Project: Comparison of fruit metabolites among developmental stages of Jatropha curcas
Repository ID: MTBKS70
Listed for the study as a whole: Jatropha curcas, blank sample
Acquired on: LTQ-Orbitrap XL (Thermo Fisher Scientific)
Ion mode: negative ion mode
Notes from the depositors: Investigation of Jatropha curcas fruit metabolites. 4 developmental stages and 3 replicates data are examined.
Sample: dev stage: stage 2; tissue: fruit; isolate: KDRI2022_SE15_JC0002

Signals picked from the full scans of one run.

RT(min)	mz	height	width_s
17.57	643.186	1.1e5	7
17.60	441.077	2.2e5	7
17.60	589.118	1.9e5	21
17.60	744.181	1.4e5	7
17.60	431.049	1.2e5	7
17.63	567.032	1.7e5	17
17.63	735.067	1.4e5	16
17.63	247.035	1.4e5	14
17.66	395.191	9.7e5	7
17.66	672.242	5.9e5	9
17.66	503.197	2.5e5	9
17.66	1133.302	2.2e5	10
17.66	233.102	2.1e5	9
17.66	401.108	1.6e5	7
17.66	543.102	1.4e5	9
17.66	807.217	1.4e5	7
17.66	343.066	1.3e5	17
17.66	819.218	1.2e5	7
17.66	698.294	1.0e5	7
17.66	545.099	9.9e4	9
17.69	581.149	3.9e5	10
17.69	299.077	1.9e5	9
17.69	387.129	1.8e5	10
17.69	1153.460	1.1e5	7
17.71	208.054	2.3e5	60
17.71	787.098	2.3e5	10
17.71	647.123	2.1e5	9
17.71	467.176	1.6e5	9
17.71	475.144	1.6e5	9
17.71	232.118	1.2e5	10
17.74	492.143	2.9e5	11
17.74	609.144	2.7e5	9
17.74	967.066	1.4e5	35
17.77	323.098	9.8e4	11
17.80	330.166	4.5e5	9
17.80	1151.067	3.8e5	12
17.80	465.102	3.2e5	9
17.80	575.030	3.0e5	14
17.80	582.037	1.5e5	28
17.80	654.040	1.4e5	12
